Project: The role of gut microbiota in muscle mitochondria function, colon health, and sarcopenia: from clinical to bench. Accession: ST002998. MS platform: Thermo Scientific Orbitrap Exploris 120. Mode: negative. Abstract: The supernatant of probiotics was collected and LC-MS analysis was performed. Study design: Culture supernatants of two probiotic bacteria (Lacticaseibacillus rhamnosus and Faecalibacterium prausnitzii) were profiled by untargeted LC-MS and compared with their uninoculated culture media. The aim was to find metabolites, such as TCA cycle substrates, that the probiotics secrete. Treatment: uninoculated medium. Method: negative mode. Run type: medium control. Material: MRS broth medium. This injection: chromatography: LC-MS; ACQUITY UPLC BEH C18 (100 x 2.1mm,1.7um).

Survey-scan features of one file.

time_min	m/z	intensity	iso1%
2.62	291.1	1.3e7	16
2.62	215.0	1.2e7	-
2.62	161.0	1.0e7	7
2.62	101.0	8.7e6	4
2.62	471.2	6.3e6	23
2.62	143.0	5.5e6	7
2.62	377.2	5.4e6	18
2.62	368.1	4.4e6	-
2.62	163.1	4.4e6	-
2.62	342.2	3.8e6	-
2.62	299.1	3.3e6	-
2.62	242.1	2.3e6	-
2.62	351.1	2.3e6	-
2.62	257.1	2.1e6	-
2.62	87.0	1.9e6	-
2.63	201.1	2.9e7	11
2.63	381.2	1.7e7	18
2.63	173.1	1.1e7	-
2.64	488.3	6.1e6	26
2.65	217.1	1.2e8	-
2.65	203.1	5.4e7	13
2.65	397.2	1.9e7	17
2.65	383.1	1.6e7	18
2.65	494.3	8.9e6	25
2.65	769.3	7.3e6	38
2.65	565.2	2.8e6	20
2.66	130.1	2.9e8	6
2.66	282.1	1.6e7	10
2.66	281.1	2.7e6	-
2.67	221.1	3.1e7	11
2.67	310.2	2.8e7	14
2.67	213.1	1.8e7	10
2.67	393.2	1.1e7	-
2.67	401.2	9.4e6	21
2.67	133.1	2.5e6	-
2.67	637.4	2.1e6	39
2.68	187.1	3.0e7	-
2.68	176.1	8.4e6	-
2.68	298.1	4.1e6	-
2.68	332.2	3.1e6	-
2.69	328.1	2.6e7	15
2.69	225.1	1.3e7	11
2.69	405.2	3.4e6	-
2.70	160.1	5.3e6	-
2.70	307.1	2.3e6	10
2.74	119.0	2.8e7	4
2.77	130.1	1.8e8	6
2.77	218.1	3.8e7	9
2.77	227.1	1.6e7	12
2.77	310.2	1.0e7	12
2.77	193.0	7.9e6	10
2.77	397.2	3.3e6	37
2.77	173.1	3.0e6	-
2.77	377.2	2.4e6	18
2.77	88.0	2.0e6	-
2.78	144.0	3.7e6	7
2.78	389.2	3.3e6	18
2.78	126.0	1.9e6	6
2.79	146.0	1.1e7	-
2.79	211.1	1.1e7	11
2.79	277.1	2.2e6	-
2.79	391.1	1.9e6	14
2.80	528.3	4.4e6	28
2.84	328.2	5.0e6	-
2.84	650.4	3.4e6	34
2.85	305.0	4.6e6	10
2.86	200.1	2.3e6	-
2.89	425.2	8.8e6	21
2.89	475.2	3.1e6	26
2.89	102.0	2.8e6	-
2.90	176.1	2.9e6	-
2.92	187.1	2.0e8	9
2.92	367.2	8.4e7	16
2.92	173.1	7.1e7	8
2.92	353.2	4.8e7	13
2.92	227.1	7.2e6	-
2.92	201.1	5.2e6	-
2.92	407.2	4.4e6	18
2.92	341.1	3.3e6	15
2.92	462.2	3.0e6	16
2.92	399.2	2.9e6	-
2.92	267.1	2.7e6	-
2.92	652.4	2.3e6	49
2.92	388.2	2.3e6	-
2.92	428.3	2.3e6	-
2.93	213.1	3.3e7	10
2.93	393.2	2.5e7	16
2.93	253.1	1.7e7	12
2.93	318.2	1.5e7	14
2.93	170.0	9.1e6	10
2.93	366.1	8.7e6	-
2.93	284.1	8.7e6	-
2.93	547.2	3.7e6	19
2.93	359.2	2.8e6	-
2.93	468.3	2.7e6	30
2.93	484.3	2.2e6	26
2.93	541.3	2.1e6	-
2.93	448.2	2.0e6	20
2.93	645.3	2.0e6	33
2.94	288.2	1.1e7	11
2.94	390.2	4.5e6	20
2.94	210.1	4.1e6	-
2.94	291.1	3.3e6	-
2.94	438.2	2.7e6	-
2.94	424.2	2.5e6	-
2.94	344.1	1.9e6	-
2.95	203.1	1.3e8	9
2.95	179.1	1.2e8	-
2.95	89.0	9.7e7	4
2.95	258.1	7.6e7	12
2.95	71.0	4.9e7	3
2.95	113.0	4.3e7	-
2.95	101.0	4.0e7	-
2.95	143.0	1.8e7	-
2.95	239.1	9.0e6	11
2.95	131.0	8.9e6	-
2.95	87.0	7.4e6	-
2.95	222.1	4.4e6	-
2.95	95.0	3.2e6	-
2.95	441.2	2.4e6	28
2.95	400.2	1.9e6	-
2.96	119.0	2.9e7	4
2.96	225.1	2.3e7	9
2.96	329.2	2.2e7	15
2.96	160.1	1.9e7	-
2.96	85.0	6.2e6	-
2.96	149.0	6.1e6	9
2.96	215.0	4.9e6	9
2.96	375.2	3.4e6	16
2.96	470.3	3.2e6	33
2.96	429.2	2.7e6	29
2.96	405.2	2.7e6	-
2.96	674.4	2.7e6	49
2.96	433.2	2.6e6	38
2.96	83.0	2.1e6	-
2.96	397.2	2.0e6	-
2.96	118.1	2.0e6	-
2.97	124.0	1.5e8	2
2.97	304.1	9.7e6	-
2.98	379.1	4.3e7	16
2.98	383.2	8.0e6	17
2.98	595.3	2.9e6	31
2.99	199.1	1.8e8	9
2.99	177.0	4.6e6	-
2.99	235.1	4.6e6	-
2.99	155.1	2.8e6	-
3.00	244.1	6.6e7	11
3.00	363.2	1.7e7	27
3.00	274.1	1.5e7	13
3.00	217.1	6.9e6	-
3.00	345.2	3.1e6	-
3.02	116.1	7.2e7	6
3.02	296.1	6.2e7	11
3.02	267.1	2.5e7	13
3.02	105.0	2.2e7	-
3.02	427.2	1.9e6	-
3.03	360.1	1.0e8	18
3.03	180.1	4.3e7	10
3.03	326.1	3.5e7	14
3.03	164.1	1.4e7	-
3.03	341.2	1.2e7	-
3.03	236.1	1.0e7	13
3.03	349.2	1.0e7	18
3.03	263.1	6.1e6	-
3.03	385.2	6.1e6	-
3.03	146.1	5.9e6	-
3.03	355.2	4.9e6	-
3.03	314.1	4.6e6	-
3.03	315.2	4.4e6	-
3.03	452.2	2.9e6	-
3.03	448.2	2.6e6	-
3.03	501.3	2.4e6	-
3.03	696.4	2.2e6	47
3.03	202.1	2.0e6	-
3.03	551.3	1.9e6	-
3.04	128.0	3.6e8	5
3.05	308.1	2.5e8	13
3.06	161.0	2.3e7	7
3.06	285.1	5.1e6	-
3.06	269.1	2.8e6	-
3.06	226.0	2.4e6	-
3.07	229.1	6.8e6	14
3.10	157.0	8.3e7	4
3.10	114.1	1.1e7	5
3.10	212.0	6.1e6	9
3.12	352.9	2.3e7	9
3.12	450.9	2.0e7	11
3.12	548.9	1.1e7	13
3.12	255.0	8.2e6	-
3.12	646.9	7.3e6	14
3.12	550.9	4.0e6	12
3.12	744.9	3.5e6	19
3.12	648.9	3.4e6	15
3.12	506.0	2.2e6	43
3.12	408.0	2.1e6	-
3.15	156.1	5.2e6	-
3.16	189.1	9.3e6	8
3.16	241.1	6.9e6	13
3.16	253.1	6.6e6	25
3.16	349.2	5.1e6	15
